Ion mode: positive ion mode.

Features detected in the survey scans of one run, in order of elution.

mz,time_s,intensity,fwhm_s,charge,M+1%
406.786,1074,4.3e1,3,-,-
127.969,1074,4.2e1,4,-,-
147.970,1074,1.1e2,14,1,18
138.994,1074,6.9e1,6,-,-
512.819,1074,4.0e1,7,-,-
230.877,1074,3.5e1,4,-,-
143.044,1075,3.6e1,8,-,-
271.880,1075,7.5e1,3,-,-
112.963,1075,6.2e1,22,-,-
126.965,1075,5.3e1,6,-,-
416.789,1075,3.4e1,4,-,-
169.980,1076,1.1e2,13,-,-
241.889,1076,6.9e1,7,-,-
270.892,1076,6.1e1,7,-,-
314.888,1076,3.9e1,3,-,-
200.998,1076,4.6e1,11,-,-
404.796,1076,4.4e1,4,-,-
298.884,1076,4.1e1,5,-,-
304.890,1077,8.8e1,3,-,-
256.873,1077,8.4e1,6,-,-
156.973,1077,8.2e1,10,-,-
110.521,1077,8.1e1,12,-,-
102.015,1077,4.7e1,18,-,-
129.960,1077,4.1e1,10,-,-
176.975,1077,3.9e1,5,-,-
184.984,1077,7.4e1,4,-,-
263.867,1077,6.1e1,14,-,-
597.653,1077,3.8e1,11,-,-
408.789,1078,1.1e2,7,-,-
275.889,1078,1.0e2,14,-,-
494.802,1078,5.0e1,7,-,-
180.992,1078,4.5e1,12,-,-
371.790,1078,4.3e1,8,-,-
131.971,1078,3.6e1,16,-,-
361.790,1078,3.4e1,3,-,-
254.860,1078,7.8e1,9,-,-
117.938,1078,3.5e1,12,-,-
286.893,1078,3.4e1,9,-,-
160.974,1079,3.3e1,7,-,-
247.943,1079,6.6e1,10,-,-
184.987,1080,6.9e1,12,-,-
288.894,1080,5.9e1,3,-,-
481.724,1080,3.7e1,6,-,-
363.791,1080,1.3e2,13,-,-
408.785,1080,1.2e2,10,-,-
143.962,1080,7.4e1,80,-,-
480.717,1080,6.4e1,7,-,-
509.714,1080,5.1e1,10,-,-
183.984,1081,5.9e1,5,-,-
305.896,1081,4.3e1,9,-,-
453.776,1081,4.2e1,6,-,-
230.887,1081,3.3e1,6,-,-
126.966,1081,4.5e1,5,-,-
259.894,1082,8.8e1,3,-,-
115.971,1082,7.3e1,6,-,-
276.896,1082,6.6e1,16,-,-
144.983,1082,4.2e1,7,-,-
318.794,1083,6.8e1,14,-,-
288.893,1083,5.5e1,4,-,-
271.890,1083,3.6e1,6,-,-
244.866,1084,4.1e1,4,-,-
183.989,1085,3.2e1,4,-,-
300.899,1086,3.7e1,4,-,-
144.986,1087,3.7e1,7,-,-
263.870,1090,4.3e1,6,-,-
408.793,1091,6.0e1,4,-,-
111.973,1094,7.6e1,8,-,-
263.866,1094,3.9e1,8,-,-
115.969,1094,4.1e1,6,-,-
151.954,1094,3.4e1,6,-,-
182.982,1095,9.8e1,8,-,-
287.892,1101,4.5e1,6,-,-
128.952,1102,8.1e1,22,-,-
111.970,1102,4.5e1,4,-,-
111.972,1106,3.6e1,6,-,-
145.932,1108,5.2e1,24,-,-
154.971,1108,3.3e1,4,-,-
263.868,1109,3.3e1,7,-,-
142.964,1112,5.2e1,8,-,-
142.960,1115,4.2e1,6,-,-
258.880,1116,3.3e1,7,-,-
246.862,1116,4.3e1,5,-,-
142.964,1120,3.6e1,4,-,-
128.952,1124,5.3e1,21,-,-
142.963,1124,3.4e1,12,-,-
146.939,1125,5.5e1,26,-,-
107.952,1125,3.4e1,30,-,-
158.006,1126,3.6e1,4,-,-
145.931,1132,5.2e1,17,-,-
145.930,1137,4.8e1,6,-,-
117.937,1137,5.8e1,21,-,-
117.939,1141,5.7e1,5,-,-
146.941,1143,4.9e1,4,-,-
135.946,1147,7.2e1,49,-,-
145.931,1147,6.3e1,4,-,-
163.942,1152,3.3e1,17,-,-
145.935,1152,5.7e1,8,-,-
143.961,1157,5.3e1,11,-,-
145.931,1159,5.0e1,4,-,-
